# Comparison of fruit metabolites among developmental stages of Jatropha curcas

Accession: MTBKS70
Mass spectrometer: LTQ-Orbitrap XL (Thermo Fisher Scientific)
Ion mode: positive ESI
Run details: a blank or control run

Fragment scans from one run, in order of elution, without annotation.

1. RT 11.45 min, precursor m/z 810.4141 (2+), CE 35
big peaks [25-100%] at m/z 737.061, 736.271, 680.009, 801.750.
mid-size peaks [5-25%] at m/z 1164.485, 666.070, 722.672, 681.083, 788.584, 1165.428, 787.763, 1221.535, 1065.361, 802.545.

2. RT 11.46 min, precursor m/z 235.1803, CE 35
big peaks [25-100%] at m/z 86.041.
mid-size peaks [5-25%] at m/z 87.094.
small peaks [0-5%] at m/z 194.845, 221.105.

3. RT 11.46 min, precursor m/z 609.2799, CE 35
big peaks [25-100%] at m/z 398.289, 449.199, 448.220, 397.246, 578.291.
mid-size peaks [5-25%] at m/z 195.046, 366.259, 437.243, 436.174, 369.270, 577.454, 368.198, 365.227, 236.120.

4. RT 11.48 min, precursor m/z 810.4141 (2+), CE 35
big peaks [25-100%] at m/z 736.537, 680.035.
mid-size peaks [5-25%] at m/z 737.533, 1164.423, 666.065, 801.705, 722.566, 1165.450, 681.023, 1221.474, 787.752, 793.161, 788.414, 1065.371.

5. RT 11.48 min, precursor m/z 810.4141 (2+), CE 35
big peaks [25-100%] at m/z 736.363, 680.093, 737.050, 802.111, 1164.401, 788.110.
mid-size peaks [5-25%] at m/z 722.660, 801.507, 1165.494, 666.471, 680.906, 1065.464, 1221.471, 738.003.

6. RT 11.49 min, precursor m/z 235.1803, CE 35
big peaks [25-100%] at m/z 86.051.
small peaks [0-5%] at m/z 221.020, 195.076.

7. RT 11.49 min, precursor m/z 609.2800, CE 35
big peaks [25-100%] at m/z 398.270, 449.246, 397.246, 448.220, 578.161.
mid-size peaks [5-25%] at m/z 195.085, 366.268, 437.210, 369.306, 368.221, 436.134, 236.114, 196.122, 365.238.

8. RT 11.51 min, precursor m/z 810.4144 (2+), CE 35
big peaks [25-100%] at m/z 736.579, 679.880, 680.514.
mid-size peaks [5-25%] at m/z 737.517, 1164.476, 788.098, 801.870, 1165.473, 1065.404, 722.455, 666.453, 723.131, 1221.455, 793.089.

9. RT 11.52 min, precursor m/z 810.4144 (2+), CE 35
big peaks [25-100%] at m/z 736.596, 801.991, 680.493, 679.836.
mid-size peaks [5-25%] at m/z 737.565, 1164.469, 666.113, 1165.485, 788.516, 787.789, 1221.630, 723.035, 1065.359, 793.544.

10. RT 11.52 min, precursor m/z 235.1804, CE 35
big peaks [25-100%] at m/z 86.042.
mid-size peaks [5-25%] at m/z 87.036.
small peaks [0-5%] at m/z 221.037, 194.880.

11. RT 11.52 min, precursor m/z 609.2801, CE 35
big peaks [25-100%] at m/z 398.228, 449.248, 448.172, 397.199, 578.232.
mid-size peaks [5-25%] at m/z 195.083, 366.291, 369.239, 436.226, 365.195, 437.236, 236.091, 368.218, 196.083.

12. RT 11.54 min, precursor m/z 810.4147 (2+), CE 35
big peaks [25-100%] at m/z 736.588, 679.814, 680.504.
mid-size peaks [5-25%] at m/z 1164.479, 737.577, 802.085, 787.886, 1165.567, 1221.564, 723.022, 788.569, 1065.366, 665.887, 722.363.

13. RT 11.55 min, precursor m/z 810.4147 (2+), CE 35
big peaks [25-100%] at m/z 737.043, 736.303, 801.910, 680.512, 679.824, 1164.423, 788.087.
mid-size peaks [5-25%] at m/z 722.610, 1165.468, 666.500, 1065.392, 738.107, 1222.447, 793.227.

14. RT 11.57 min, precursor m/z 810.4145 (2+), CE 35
big peaks [25-100%] at m/z 736.569, 680.059.
mid-size peaks [5-25%] at m/z 737.536, 1164.418, 801.866, 788.063, 666.042, 722.813, 1165.461, 681.072, 1065.415, 793.707, 1221.440, 1222.531.

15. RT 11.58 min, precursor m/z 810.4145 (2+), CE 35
big peaks [25-100%] at m/z 736.336, 737.139, 801.913, 680.492, 679.836, 1164.399.
mid-size peaks [5-25%] at m/z 788.009, 1165.521, 1065.418, 1221.499, 723.145, 666.466, 722.333, 665.828.

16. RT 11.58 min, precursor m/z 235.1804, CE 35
big peaks [25-100%] at m/z 86.029.
mid-size peaks [5-25%] at m/z 87.052.
small peaks [0-5%] at m/z 221.101, 194.857.

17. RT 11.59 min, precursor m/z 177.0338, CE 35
big peaks [25-100%] at m/z 134.932.
mid-size peaks [5-25%] at m/z 135.983, 159.126, 149.026, 133.058, 131.038.
small peaks [0-5%] at m/z 154.112, 123.995, 152.917.

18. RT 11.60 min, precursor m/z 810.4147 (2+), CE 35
big peaks [25-100%] at m/z 737.011, 736.325, 680.473, 679.835, 1164.404.
mid-size peaks [5-25%] at m/z 1165.482, 788.029, 802.004, 665.849, 723.063, 666.613, 1065.378, 722.345, 1221.489.

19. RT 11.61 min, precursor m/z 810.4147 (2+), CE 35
big peaks [25-100%] at m/z 736.635, 679.869, 802.062, 680.532.
mid-size peaks [5-25%] at m/z 737.571, 1164.422, 666.033, 1165.505, 788.574, 787.870, 722.367, 1065.403, 1221.592, 801.375.

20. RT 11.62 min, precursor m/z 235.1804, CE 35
big peaks [25-100%] at m/z 86.057.
small peaks [0-5%] at m/z 221.071, 194.988.

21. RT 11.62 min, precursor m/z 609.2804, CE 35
big peaks [25-100%] at m/z 398.229, 449.243, 448.200, 397.226, 578.244.
mid-size peaks [5-25%] at m/z 195.132, 366.271, 436.188, 365.206, 437.186, 236.153, 369.210, 368.283, 577.271.

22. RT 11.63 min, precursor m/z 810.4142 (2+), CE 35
big peaks [25-100%] at m/z 737.122, 736.330, 680.066, 1164.421, 788.051.
mid-size peaks [5-25%] at m/z 801.810, 666.148, 1165.495, 681.046, 723.167, 1065.416, 793.638, 722.330, 1221.532.

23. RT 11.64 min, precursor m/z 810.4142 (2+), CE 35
big peaks [25-100%] at m/z 737.032, 736.310, 680.046, 802.193, 1164.405.
mid-size peaks [5-25%] at m/z 788.417, 1165.517, 722.598, 681.041, 801.541, 1221.431, 1065.397, 666.523, 787.808.

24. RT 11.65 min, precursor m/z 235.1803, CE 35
big peaks [25-100%] at m/z 86.043.
small peaks [0-5%] at m/z 221.004, 194.895.

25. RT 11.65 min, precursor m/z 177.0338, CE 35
big peaks [25-100%] at m/z 134.919.
mid-size peaks [5-25%] at m/z 136.087, 159.067, 149.095, 132.934, 130.966.
small peaks [0-5%] at m/z 121.165, 154.013, 107.068, 152.967.

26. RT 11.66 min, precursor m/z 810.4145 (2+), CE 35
big peaks [25-100%] at m/z 736.973, 736.316, 680.055, 1164.479, 788.092.
mid-size peaks [5-25%] at m/z 722.650, 1165.489, 802.028, 666.120, 793.684, 1065.366, 1221.421, 680.905, 1222.518.

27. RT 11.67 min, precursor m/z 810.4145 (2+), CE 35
big peaks [25-100%] at m/z 737.035, 736.284, 680.090, 801.823, 1164.453, 788.103.
mid-size peaks [5-25%] at m/z 666.151, 722.643, 1165.478, 681.085, 1065.492, 1221.504, 802.560, 1066.530.

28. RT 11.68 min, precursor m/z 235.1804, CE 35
big peaks [25-100%] at m/z 86.032.
mid-size peaks [5-25%] at m/z 87.108.
small peaks [0-5%] at m/z 220.977, 194.784.

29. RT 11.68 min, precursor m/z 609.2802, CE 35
big peaks [25-100%] at m/z 398.203, 449.234, 397.228, 448.197, 578.279.
mid-size peaks [5-25%] at m/z 195.055, 366.295, 437.195, 365.280, 436.319, 236.130, 369.263, 368.254, 196.106.

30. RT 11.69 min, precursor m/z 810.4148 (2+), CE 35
big peaks [25-100%] at m/z 737.067, 736.353, 680.499, 679.801, 1164.441.
mid-size peaks [5-25%] at m/z 788.121, 666.110, 801.816, 1165.485, 722.434, 1065.406, 1221.491, 723.123, 793.156.

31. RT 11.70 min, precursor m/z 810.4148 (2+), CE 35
big peaks [25-100%] at m/z 736.710, 680.008.
mid-size peaks [5-25%] at m/z 802.017, 1164.453, 788.095, 722.622, 681.074, 1165.446, 1065.458, 1222.471, 665.866.
small peaks [0-5%] at m/z 666.579, 737.979, 1221.490.

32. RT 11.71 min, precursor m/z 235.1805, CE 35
big peaks [25-100%] at m/z 86.066.
small peaks [0-5%] at m/z 220.978.

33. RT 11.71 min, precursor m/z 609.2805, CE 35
big peaks [25-100%] at m/z 398.206, 449.189, 448.177, 397.225, 578.238.
mid-size peaks [5-25%] at m/z 195.081, 366.205, 437.115, 436.206, 369.156, 368.174, 365.187, 236.228, 196.177.

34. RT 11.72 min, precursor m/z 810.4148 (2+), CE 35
big peaks [25-100%] at m/z 736.550, 680.065.
mid-size peaks [5-25%] at m/z 1164.413, 737.556, 788.099, 801.729, 722.626, 666.088, 1165.410, 1065.404, 1221.488, 681.002, 793.161, 1222.473.

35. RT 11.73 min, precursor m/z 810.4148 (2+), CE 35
big peaks [25-100%] at m/z 736.376, 737.039, 679.888, 801.917, 680.638, 788.103.
mid-size peaks [5-25%] at m/z 1164.470, 666.050, 1165.492, 738.033, 722.427, 1221.458, 1065.435, 793.214.

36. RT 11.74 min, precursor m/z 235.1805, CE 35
big peaks [25-100%] at m/z 86.025.
mid-size peaks [5-25%] at m/z 87.055.
small peaks [0-5%] at m/z 221.046, 195.005.

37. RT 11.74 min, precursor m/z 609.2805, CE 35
big peaks [25-100%] at m/z 449.257, 398.258, 397.235, 448.246, 578.303.
mid-size peaks [5-25%] at m/z 195.025, 437.182, 366.251, 369.211, 365.251, 368.146, 436.130, 236.190, 196.084.

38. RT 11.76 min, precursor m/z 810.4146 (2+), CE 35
big peaks [25-100%] at m/z 736.541, 680.445.
mid-size peaks [5-25%] at m/z 679.740, 737.520, 1164.395, 801.831, 722.633, 1165.484, 788.578, 787.755, 665.824, 1221.496, 793.567, 1065.388.

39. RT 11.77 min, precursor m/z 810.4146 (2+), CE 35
big peaks [25-100%] at m/z 737.097, 736.286, 679.889, 680.553, 801.812, 1164.411.
mid-size peaks [5-25%] at m/z 788.562, 1165.426, 722.664, 1065.449, 787.807, 666.522, 1221.458, 802.564.

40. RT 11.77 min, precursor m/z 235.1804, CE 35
big peaks [25-100%] at m/z 86.055.
mid-size peaks [5-25%] at m/z 87.041.
small peaks [0-5%] at m/z 220.921.

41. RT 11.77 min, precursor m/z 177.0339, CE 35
big peaks [25-100%] at m/z 134.934.
mid-size peaks [5-25%] at m/z 135.970, 158.985, 148.959, 131.124, 133.078.
small peaks [0-5%] at m/z 121.115, 152.927, 153.981, 124.068.

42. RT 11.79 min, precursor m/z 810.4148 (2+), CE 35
big peaks [25-100%] at m/z 737.059, 736.335, 680.032, 1164.454, 788.036.
mid-size peaks [5-25%] at m/z 681.017, 801.777, 722.594, 665.990, 1165.468, 1065.374, 1221.401, 1222.562, 788.924.

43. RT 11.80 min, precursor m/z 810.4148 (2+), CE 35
big peaks [25-100%] at m/z 737.033, 736.297, 680.038, 801.733, 1164.441.
mid-size peaks [5-25%] at m/z 788.092, 681.077, 1165.483, 666.022, 722.510, 802.511, 1065.443, 1221.411, 738.061.

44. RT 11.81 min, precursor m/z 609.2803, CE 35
big peaks [25-100%] at m/z 398.226, 449.201, 448.212, 397.212, 578.264.
mid-size peaks [5-25%] at m/z 195.090, 366.246, 437.163, 436.199, 369.241, 368.197, 577.321, 236.140, 365.178.

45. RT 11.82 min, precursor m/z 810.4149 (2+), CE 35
big peaks [25-100%] at m/z 737.020, 736.267, 680.042, 1164.443.
mid-size peaks [5-25%] at m/z 1165.458, 666.142, 722.588, 802.127, 680.837, 788.490, 787.799, 1221.512, 1065.446, 994.470.

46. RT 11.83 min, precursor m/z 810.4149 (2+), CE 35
big peaks [25-100%] at m/z 736.398, 737.036, 680.093, 801.897, 1164.546.
mid-size peaks [5-25%] at m/z 788.103, 1165.451, 722.465, 666.534, 1221.495, 1065.407, 738.043, 723.141, 680.901.

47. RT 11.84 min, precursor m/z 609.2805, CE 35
big peaks [25-100%] at m/z 449.206, 398.201, 448.157, 397.171.
mid-size peaks [5-25%] at m/z 578.439, 195.092, 577.775, 437.144, 366.235, 369.208, 365.192, 236.202, 436.265, 368.215.

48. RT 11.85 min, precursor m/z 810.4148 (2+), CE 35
big peaks [25-100%] at m/z 736.968, 736.321, 679.759, 680.531, 1164.455, 787.982.
mid-size peaks [5-25%] at m/z 801.706, 666.012, 722.632, 1165.523, 1221.503, 1065.445, 728.010, 1066.419.

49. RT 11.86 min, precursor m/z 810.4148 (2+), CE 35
big peaks [25-100%] at m/z 736.571, 680.028, 801.759, 737.526.
mid-size peaks [5-25%] at m/z 1164.500, 666.061, 681.042, 788.557, 1165.557, 787.765, 1065.402, 1221.503, 723.194, 802.537.

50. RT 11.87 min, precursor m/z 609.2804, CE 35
big peaks [25-100%] at m/z 398.228, 449.238, 448.239, 397.204, 578.284.
mid-size peaks [5-25%] at m/z 195.033, 366.281, 437.263, 365.265, 368.236, 436.280, 369.278, 236.174, 577.184.

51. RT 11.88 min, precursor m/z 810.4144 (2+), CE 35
big peaks [25-100%] at m/z 736.543, 680.044.
mid-size peaks [5-25%] at m/z 737.535, 1164.488, 666.108, 788.016, 722.616, 801.742, 1165.492, 681.071, 1221.444, 1065.393, 793.337.
small peaks [0-5%] at m/z 1222.568.

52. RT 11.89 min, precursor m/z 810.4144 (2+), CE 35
big peaks [25-100%] at m/z 736.350, 737.068, 679.838, 680.538, 801.823, 1164.484.
mid-size peaks [5-25%] at m/z 1165.439, 787.866, 1065.450, 788.553, 665.815, 1221.465, 722.924, 722.314.

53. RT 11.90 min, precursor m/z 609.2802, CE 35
big peaks [25-100%] at m/z 449.212, 398.254, 448.229, 397.247, 578.311.
mid-size peaks [5-25%] at m/z 195.100, 437.284, 366.218, 577.708, 365.240, 369.178, 436.279, 368.290, 236.150.

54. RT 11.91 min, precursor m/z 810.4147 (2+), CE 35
big peaks [25-100%] at m/z 737.055, 736.284, 680.549, 679.796, 1164.397.
mid-size peaks [5-25%] at m/z 1165.454, 722.656, 666.043, 802.129, 787.801, 1065.406, 1221.417, 788.534, 793.199.

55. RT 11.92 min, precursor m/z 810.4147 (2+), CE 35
big peaks [25-100%] at m/z 736.566, 680.625, 679.769.
mid-size peaks [5-25%] at m/z 801.723, 737.520, 1164.410, 788.112, 722.616, 1165.536, 1221.475, 802.505, 1065.430, 665.890, 666.687.

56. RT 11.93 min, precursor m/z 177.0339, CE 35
big peaks [25-100%] at m/z 134.933, 136.065.
mid-size peaks [5-25%] at m/z 148.929, 159.032, 133.051, 131.097.
small peaks [0-5%] at m/z 153.991, 106.982, 121.080, 152.911, 124.065.

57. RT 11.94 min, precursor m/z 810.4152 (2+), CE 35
big peaks [25-100%] at m/z 736.531, 680.095.
mid-size peaks [5-25%] at m/z 737.513, 1164.414, 788.074, 722.613, 1165.485, 681.088, 665.839, 666.571, 802.031, 1065.433, 1221.457, 793.188.

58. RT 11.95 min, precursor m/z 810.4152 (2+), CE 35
big peaks [25-100%] at m/z 736.577, 680.060, 801.798.
mid-size peaks [5-25%] at m/z 1164.456, 737.428, 681.038, 722.599, 1165.473, 788.557, 787.776, 1065.463, 1221.454, 666.548, 793.679.

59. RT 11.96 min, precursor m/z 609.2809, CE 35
big peaks [25-100%] at m/z 398.228, 449.254, 448.258, 397.233, 578.281.
mid-size peaks [5-25%] at m/z 195.062, 366.273, 437.252, 369.317, 436.222, 365.256, 196.101, 368.236, 236.119.

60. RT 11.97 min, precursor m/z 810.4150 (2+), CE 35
big peaks [25-100%] at m/z 736.569, 680.595, 679.781.
mid-size peaks [5-25%] at m/z 737.558, 1164.497, 722.647, 666.063, 788.030, 801.733, 1165.530, 1065.384, 1221.593, 793.572.
small peaks [0-5%] at m/z 1066.420.

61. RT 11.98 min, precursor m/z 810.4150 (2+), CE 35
big peaks [25-100%] at m/z 736.579, 680.650, 679.750.
mid-size peaks [5-25%] at m/z 737.568, 801.754, 1164.444, 788.074, 722.638, 1165.534, 802.503, 1221.473, 1065.421, 665.778, 1222.553.

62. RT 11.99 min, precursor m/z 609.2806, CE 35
big peaks [25-100%] at m/z 398.213, 449.190, 448.167, 397.181, 578.257.
mid-size peaks [5-25%] at m/z 195.010, 437.258, 366.238, 436.316, 236.202, 368.232, 369.242, 365.245, 196.108.

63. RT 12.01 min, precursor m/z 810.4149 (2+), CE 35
big peaks [25-100%] at m/z 737.018, 736.333, 680.074, 788.098, 1164.473, 801.788.
mid-size peaks [5-25%] at m/z 722.561, 1165.398, 681.088, 1065.427, 1221.448, 665.807, 666.554, 793.086.

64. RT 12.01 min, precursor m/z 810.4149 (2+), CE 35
big peaks [25-100%] at m/z 737.101, 736.358, 680.095, 801.996, 1164.468.
mid-size peaks [5-25%] at m/z 1165.457, 681.072, 788.525, 723.123, 787.809, 1065.445, 666.520, 1221.464, 722.354.

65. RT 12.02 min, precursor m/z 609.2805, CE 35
big peaks [25-100%] at m/z 398.205, 449.276, 448.166, 397.198, 578.264.
mid-size peaks [5-25%] at m/z 195.108, 366.199, 437.286, 436.278, 369.257, 365.196, 236.204, 368.223, 577.423.

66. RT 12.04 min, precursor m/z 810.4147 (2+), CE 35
big peaks [25-100%] at m/z 736.594, 680.589, 679.824.
mid-size peaks [5-25%] at m/z 1164.517, 737.617, 801.704, 666.028, 1165.527, 722.665, 787.791, 1065.396, 788.470, 793.274, 1221.488.

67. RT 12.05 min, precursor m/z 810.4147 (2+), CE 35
big peaks [25-100%] at m/z 736.609, 801.977, 680.453, 679.827.
mid-size peaks [5-25%] at m/z 737.541, 1164.417, 722.639, 1165.464, 788.486, 787.820, 1221.484, 1065.411, 666.362, 681.453.

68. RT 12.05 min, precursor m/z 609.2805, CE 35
big peaks [25-100%] at m/z 398.220, 449.251, 448.190, 397.178, 578.349.
mid-size peaks [5-25%] at m/z 195.082, 366.237, 437.240, 369.294, 436.187, 365.171, 577.386, 236.125, 368.194.

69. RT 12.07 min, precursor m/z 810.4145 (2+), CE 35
big peaks [25-100%] at m/z 736.578, 680.591, 679.792.
mid-size peaks [5-25%] at m/z 1164.416, 788.063, 737.586, 722.597, 801.721, 1165.501, 1065.474, 793.413, 1221.449, 666.483, 665.814.

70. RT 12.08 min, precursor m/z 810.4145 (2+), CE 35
big peaks [25-100%] at m/z 736.575, 679.777, 802.068, 680.526.
mid-size peaks [5-25%] at m/z 737.492, 1164.424, 722.628, 1165.503, 788.612, 666.622, 787.861, 1221.413, 1065.546, 665.770.

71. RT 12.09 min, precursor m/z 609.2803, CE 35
big peaks [25-100%] at m/z 398.245, 449.204, 448.196, 397.249, 578.292.
mid-size peaks [5-25%] at m/z 195.013, 366.267, 437.212, 369.265, 365.324, 368.211, 436.211, 236.090, 196.046.

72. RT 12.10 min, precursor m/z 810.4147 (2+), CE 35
big peaks [25-100%] at m/z 736.342, 737.124, 680.476, 679.786, 1164.434.
mid-size peaks [5-25%] at m/z 1165.518, 787.896, 801.990, 665.828, 1221.496, 1065.449, 788.723, 722.355, 723.126.

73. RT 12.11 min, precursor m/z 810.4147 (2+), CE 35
big peaks [25-100%] at m/z 736.997, 736.334, 680.059, 802.067, 1164.426.
mid-size peaks [5-25%] at m/z 666.164, 787.940, 1165.491, 681.126, 788.753, 1065.438, 722.420, 738.055, 1221.540.

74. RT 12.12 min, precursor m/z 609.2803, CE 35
big peaks [25-100%] at m/z 398.251, 449.194, 448.199, 397.232, 578.301.
mid-size peaks [5-25%] at m/z 195.067, 437.220, 366.223, 436.241, 369.202, 368.159, 365.257, 577.476, 236.108.

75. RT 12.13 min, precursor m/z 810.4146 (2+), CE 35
big peaks [25-100%] at m/z 736.339, 737.073, 680.462, 679.852, 788.059, 1164.461.
mid-size peaks [5-25%] at m/z 722.666, 801.762, 1165.487, 665.836, 1065.399, 1221.463, 666.486, 1222.499.

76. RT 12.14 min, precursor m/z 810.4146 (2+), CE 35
big peaks [25-100%] at m/z 736.606, 680.066.
mid-size peaks [5-25%] at m/z 802.222, 737.509, 1164.425, 788.079, 722.594, 681.138, 1165.461, 801.562, 1065.480, 665.844, 1221.520, 666.558.

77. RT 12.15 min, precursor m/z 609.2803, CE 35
big peaks [25-100%] at m/z 398.205, 449.206, 448.176, 397.220, 578.288.
mid-size peaks [5-25%] at m/z 195.107, 436.330, 366.283, 369.200, 437.318, 365.339, 368.292, 236.124, 577.320.

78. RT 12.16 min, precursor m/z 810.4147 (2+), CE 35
big peaks [25-100%] at m/z 737.000, 736.339, 680.579, 679.827, 1164.471.
mid-size peaks [5-25%] at m/z 788.075, 801.855, 722.623, 666.036, 1165.496, 1065.432, 1221.448, 1222.473, 1166.510.

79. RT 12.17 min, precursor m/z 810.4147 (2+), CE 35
big peaks [25-100%] at m/z 736.568, 680.523, 801.743, 679.792.
mid-size peaks [5-25%] at m/z 737.478, 1164.382, 788.122, 1165.475, 666.053, 1065.437, 802.572, 1221.419, 722.361, 1222.404.

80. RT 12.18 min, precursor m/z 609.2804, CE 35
big peaks [25-100%] at m/z 398.238, 449.192, 448.200, 397.237, 578.248.
mid-size peaks [5-25%] at m/z 195.082, 366.217, 436.187, 437.270, 236.100, 368.347, 577.397, 365.313, 369.229.

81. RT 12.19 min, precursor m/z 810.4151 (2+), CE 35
big peaks [25-100%] at m/z 736.559, 680.602, 679.765.
mid-size peaks [5-25%] at m/z 737.593, 1164.405, 787.975, 801.711, 666.076, 1165.530, 722.592, 1065.427, 793.222, 1221.442.
small peaks [0-5%] at m/z 789.064.

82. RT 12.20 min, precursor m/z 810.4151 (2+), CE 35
big peaks [25-100%] at m/z 736.562, 680.519, 802.068, 679.802.
mid-size peaks [5-25%] at m/z 737.603, 1164.456, 1165.485, 722.618, 788.618, 787.830, 1065.439, 1221.415, 801.414, 665.760.

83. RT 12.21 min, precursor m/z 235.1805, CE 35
big peaks [25-100%] at m/z 86.053.
mid-size peaks [5-25%] at m/z 87.062.
small peaks [0-5%] at m/z 220.934.

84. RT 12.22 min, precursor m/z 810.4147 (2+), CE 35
big peaks [25-100%] at m/z 736.565, 680.535, 679.789.
mid-size peaks [5-25%] at m/z 737.509, 1164.456, 801.746, 1165.474, 788.399, 666.514, 787.797, 723.078, 1065.393, 665.757, 722.324.

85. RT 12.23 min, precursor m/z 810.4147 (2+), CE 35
big peaks [25-100%] at m/z 736.577, 680.602, 679.788, 802.078.
mid-size peaks [5-25%] at m/z 737.516, 1164.425, 1165.547, 788.455, 787.828, 1065.474, 1221.545, 722.357, 723.056, 665.779.

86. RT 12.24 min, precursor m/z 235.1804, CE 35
big peaks [25-100%] at m/z 86.046.
mid-size peaks [5-25%] at m/z 87.087.
small peaks [0-5%] at m/z 220.981, 194.784.

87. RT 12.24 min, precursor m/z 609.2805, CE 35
big peaks [25-100%] at m/z 398.240, 449.234, 448.221, 397.176, 578.284.
mid-size peaks [5-25%] at m/z 195.125, 437.134, 366.290, 369.253, 368.239, 436.265, 365.219, 236.218, 577.401.

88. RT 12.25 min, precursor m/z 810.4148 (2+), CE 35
big peaks [25-100%] at m/z 737.025, 736.343, 680.489, 679.826, 1164.462.
mid-size peaks [5-25%] at m/z 801.809, 788.549, 787.805, 723.028, 666.477, 1165.451, 1065.478, 1221.547, 793.187.

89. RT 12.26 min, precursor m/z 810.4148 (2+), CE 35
big peaks [25-100%] at m/z 736.596, 680.583, 679.797.
mid-size peaks [5-25%] at m/z 801.733, 1164.458, 737.431, 788.186, 666.090, 1165.515, 1221.516, 1065.425, 723.096, 738.033, 722.396.

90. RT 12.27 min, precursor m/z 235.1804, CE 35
big peaks [25-100%] at m/z 86.047.
mid-size peaks [5-25%] at m/z 87.087.
small peaks [0-5%] at m/z 220.944.

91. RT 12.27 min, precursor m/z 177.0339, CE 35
big peaks [25-100%] at m/z 134.928, 135.974.
mid-size peaks [5-25%] at m/z 149.120, 159.129, 133.085, 121.097.
small peaks [0-5%] at m/z 153.984, 131.011, 153.077, 124.044, 138.006.
